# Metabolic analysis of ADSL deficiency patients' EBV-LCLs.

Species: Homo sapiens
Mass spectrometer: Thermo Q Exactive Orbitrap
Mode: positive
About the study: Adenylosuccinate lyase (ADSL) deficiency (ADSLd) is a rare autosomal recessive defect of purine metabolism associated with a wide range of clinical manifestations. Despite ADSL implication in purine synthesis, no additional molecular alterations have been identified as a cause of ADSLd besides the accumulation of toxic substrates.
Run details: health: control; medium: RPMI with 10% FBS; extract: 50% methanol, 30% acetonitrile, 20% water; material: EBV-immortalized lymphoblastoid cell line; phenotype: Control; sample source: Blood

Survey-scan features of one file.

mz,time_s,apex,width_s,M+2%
261.160,159,1.0e5,8,-
225.084,159,8.4e4,6,-
134.081,160,3.1e5,14,-
98.984,160,2.6e5,18,-
286.201,160,9.2e4,89,-
540.446,160,8.2e4,62,-
546.487,161,8.1e4,16,-
392.287,161,7.8e4,17,-
176.092,163,3.7e5,14,-
99.055,163,3.4e5,284,-
134.060,163,3.0e5,9,-
74.060,163,9.3e4,42,-
412.320,163,9.3e4,20,-
370.233,163,8.5e4,8,-
264.159,163,8.2e4,28,-
227.102,163,7.8e4,15,-
157.170,164,5.2e5,223,-
332.331,164,5.1e5,18,-
103.955,164,2.4e5,45,-
430.389,164,2.0e5,18,-
146.165,164,1.6e5,35,-
212.084,164,1.5e5,30,-
147.984,164,1.5e5,106,-
212.104,164,1.4e5,25,-
235.154,164,1.2e5,42,-
183.074,164,9.2e4,8,-
182.081,164,8.6e4,69,-
158.096,164,8.3e4,22,-
149.100,164,8.2e4,18,-
285.334,165,1.2e5,18,-
190.957,165,8.4e4,49,-
113.071,166,1.7e5,25,-
191.048,166,9.6e4,20,-
244.154,168,1.6e5,10,-
296.051,168,1.1e5,53,-
266.138,168,7.8e4,10,-
220.129,169,2.2e5,23,-
264.082,169,1.6e5,23,-
370.368,169,1.1e5,25,-
164.092,171,6.9e5,10,-
202.107,171,6.3e5,27,-
284.331,171,6.1e5,22,-
186.124,171,1.3e5,42,-
221.116,171,1.2e5,25,-
288.225,171,1.2e5,48,-
174.992,171,9.1e4,15,-
139.018,173,3.5e5,92,-
98.984,173,2.7e5,13,-
176.038,173,1.0e5,18,-
173.081,173,9.6e4,29,-
234.918,174,3.3e5,58,-
402.358,174,2.8e5,24,-
355.368,174,1.4e5,28,-
258.074,174,9.8e4,20,-
256.059,175,1.2e5,59,-
304.074,175,1.0e5,22,-
184.097,178,3.1e5,25,-
180.066,178,2.3e5,22,-
90.055,178,2.1e5,17,-
245.113,178,1.3e5,19,-
151.061,178,1.3e5,9,-
275.258,178,8.9e4,50,-
186.222,178,8.3e4,44,-
283.103,178,7.8e4,16,-
223.169,179,1.0e5,6,-
97.991,179,9.5e4,67,-
318.900,179,8.5e4,40,-
453.188,180,1.6e5,24,-
360.047,180,1.3e5,49,-
162.055,180,8.4e4,6,-
224.128,180,7.8e4,29,-
416.213,182,1.1e5,19,-
358.050,182,1.1e5,64,-
220.103,182,9.6e4,19,-
115.123,183,1.3e5,67,-
256.300,183,1.1e5,34,-
372.383,183,1.1e5,23,-
537.166,183,8.0e4,27,-
132.066,184,4.8e5,27,-
168.946,184,3.4e5,58,-
128.071,184,3.3e5,136,-
139.050,184,1.6e5,37,-
196.097,184,1.5e5,29,-
123.040,184,9.1e4,26,-
90.055,185,1.8e5,13,-
168.102,185,9.1e4,38,-
137.046,187,1.1e5,9,-
124.076,187,8.4e4,30,-
226.107,187,7.8e4,16,-
269.101,188,1.7e5,11,-
251.077,188,1.7e5,10,-
155.107,188,7.8e4,24,-
479.192,189,2.2e5,13,-
144.066,189,2.1e5,30,-
174.076,189,1.5e5,26,-
445.165,189,1.2e5,45,-
309.204,189,9.5e4,28,-
273.059,189,9.2e4,8,-
179.107,189,8.0e4,18,-
127.050,190,3.2e5,31,-
212.087,190,1.1e5,14,-
570.457,190,7.9e4,29,-
353.116,192,2.9e5,29,-
156.065,192,2.5e5,24,-
226.068,192,1.3e5,54,-
267.077,192,9.6e4,16,-
182.102,192,8.6e4,16,-
223.169,192,7.8e4,35,-
146.081,193,5.2e5,35,-
245.095,193,5.2e5,21,-
162.076,193,3.2e5,29,-
144.927,193,1.8e5,59,-
178.107,193,1.2e5,23,-
187.058,193,1.1e5,20,-
162.112,193,9.1e4,26,-
208.064,193,9.0e4,18,-
86.096,194,7.7e5,15,-
98.984,194,2.9e5,14,-
120.066,194,1.2e5,26,-
280.090,194,1.0e5,10,-
258.108,195,2.0e5,11,-
274.910,195,1.3e5,53,-
197.128,195,7.9e4,15,-
114.055,197,7.6e5,9,-
112.051,197,2.3e5,18,-
212.127,198,1.3e5,19,-
101.068,198,7.8e4,23,-
188.958,199,9.9e4,49,-
430.071,199,8.3e4,39,-
215.139,200,2.2e5,23,-
296.918,200,1.1e5,56,-
159.076,200,1.1e5,55,-
258.170,202,1.9e5,16,-
180.159,202,1.2e5,57,-
141.066,203,6.4e5,29,-
96.044,203,1.9e5,14,-
372.186,203,1.2e5,30,-
100.039,204,8.3e4,26,-
89.079,204,8.0e4,10,-
101.074,206,7.9e4,31,-
98.984,207,2.7e5,11,-
148.060,207,1.4e5,10,-
229.141,207,1.1e5,7,-
382.342,207,1.0e5,19,-
140.071,207,9.9e4,30,-
184.133,207,9.1e4,40,-
115.063,208,8.0e5,10,-
177.075,208,4.9e5,13,-
126.055,208,4.7e5,199,-
146.118,208,2.4e5,16,-
152.022,208,2.3e5,13,-
250.988,208,1.6e5,53,-
155.093,208,1.4e5,13,-
442.064,208,1.2e5,9,-
440.067,208,1.0e5,10,-
325.154,209,4.0e5,15,-
249.107,209,2.5e5,10,-
352.198,209,1.9e5,10,-
131.082,209,7.8e4,38,-
114.062,211,4.5e5,13,-
114.063,211,4.0e5,9,-
115.087,211,3.6e5,13,-
218.128,211,1.4e5,14,-
114.033,211,1.4e5,14,-
180.045,211,1.3e5,67,-
141.113,212,9.1e5,29,-
228.269,212,8.5e5,43,-
114.078,212,1.9e5,13,-
137.069,212,1.2e5,11,-
172.169,212,8.1e4,47,-
172.110,213,8.0e4,83,-
166.072,214,8.7e5,11,-
158.118,214,4.6e5,15,-
229.155,214,3.9e5,18,-
204.087,214,1.6e5,87,-
175.108,214,1.2e5,21,-
151.087,214,1.0e5,42,-
141.113,216,8.5e5,8,-
352.165,216,1.6e5,18,-
235.129,216,1.4e5,11,-
177.055,216,1.1e5,35,-
186.076,217,2.2e5,92,-
210.134,217,2.1e5,14,-
229.272,217,1.7e5,35,-
188.035,217,1.4e5,11,-
84.057,217,8.6e4,8,-
189.073,218,6.0e5,14,-
203.103,218,3.9e5,28,-
242.284,218,1.3e5,38,-
131.049,218,1.2e5,15,-
263.110,218,8.5e4,15,-
115.075,218,8.0e4,20,-
210.050,219,2.6e5,14,-
250.043,219,1.8e5,13,-
212.128,219,1.2e5,11,-
147.113,219,1.2e5,20,-
115.095,219,1.1e5,29,-
404.218,219,1.0e5,10,-
98.984,221,2.7e5,6,-
190.086,221,1.9e5,16,-
